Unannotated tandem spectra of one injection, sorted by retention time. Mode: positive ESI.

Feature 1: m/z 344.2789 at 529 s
mass/charge;int
123.1119;47
133.0956;50
141.1221;35
147.1108;86
151.1074;33
155.1002;43
161.1274;83
163.1435;35
175.1431;55
219.2066;32
240.2297;36
245.2233;100
263.2343;65
283.2612;55

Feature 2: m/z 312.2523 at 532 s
mass/charge;int
121.0955;22
133.0957;21
135.1112;17
149.0910;20
155.1015;13
161.1273;12
163.1058;12
165.1228;17
169.1172;15
179.1379;19
193.1545;17
247.2024;100
248.2069;18
275.1989;26

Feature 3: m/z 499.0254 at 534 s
mass/charge;int
154.1178;78
155.1021;75
170.1123;81
171.1443;100
245.2220;55
261.2196;64
263.2347;70
266.2830;57
277.2144;77
279.2290;48
280.2633;83
296.2582;47
406.9407;81
424.9509;61

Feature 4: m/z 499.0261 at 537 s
mass/charge;int
153.0863;25
154.1161;26
170.1125;38
205.9449;24
261.2180;30
263.2346;25
277.2141;55
279.2297;38
280.2599;27
293.2104;29
346.9727;47
406.9409;100
422.9704;28
424.9503;36

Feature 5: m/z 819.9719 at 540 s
mass/charge;int
692.8519;38
693.8521;18
694.8504;16
695.8495;7
710.8605;15
738.8936;100
739.8937;58
740.8927;47
741.8917;22
742.8917;11
756.9040;26
757.9035;15
758.9022;12
774.9141;6

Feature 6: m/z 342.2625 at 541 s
mass/charge;int
121.0957;51
133.0957;58
135.1108;100
145.0954;40
147.1115;43
149.1271;62
159.1125;43
161.1276;43
163.1433;44
240.2289;39
243.2072;50
261.2181;55
283.2610;36
340.3564;49

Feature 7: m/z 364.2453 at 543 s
mass/charge;int
163.1064;2
169.0135;2
178.9599;2
182.9549;3
194.1117;4
220.1263;2
244.1542;2
256.2625;2
261.2165;3
318.2385;21
319.2416;6
320.2546;15
324.3245;100
364.2455;12

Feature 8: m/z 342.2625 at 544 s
mass/charge;int
121.0954;72
125.0900;56
133.0954;53
135.1115;100
147.1112;47
149.1273;66
153.1215;49
161.1273;55
240.2289;48
243.2066;57
245.2231;52
261.2178;63
283.2597;51
340.3545;54

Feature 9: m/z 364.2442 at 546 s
mass/charge;int
119.0800;1
154.9955;2
168.8622;2
172.8558;2
194.1092;4
210.0758;1
230.8875;2
267.2686;2
318.2395;13
319.2436;2
320.2557;13
324.3250;100
362.3357;2
364.2450;7

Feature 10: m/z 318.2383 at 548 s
mass/charge;int
123.1118;28
133.0955;34
140.9828;32
154.9984;27
155.9921;36
169.1179;27
172.8565;38
183.9969;27
197.0442;28
208.9385;31
219.1716;100
255.2292;51
270.2409;42
318.2356;27

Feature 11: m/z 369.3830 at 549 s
mass/charge;int
123.1110;1
170.0054;2
239.0557;1
268.2610;4
283.2605;20
284.2643;4
308.2927;1
309.2949;1
320.2533;6
321.2577;1
324.3242;100
325.3282;22
326.3321;4
369.3824;5

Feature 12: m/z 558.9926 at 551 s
mass/charge;int
220.1279;29
261.2187;23
263.2347;15
279.2305;27
280.2589;20
296.2575;16
318.2390;30
336.2506;29
482.9429;18
498.9346;100
499.9336;25
512.9513;84
513.9520;36
514.9482;32

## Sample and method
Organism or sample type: Aspergillus fumigatus
Acquired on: impact II
Medium: AF6
Strain: CBS144.89
Study: Aspergillus fumigatus CBS144.89 in different media
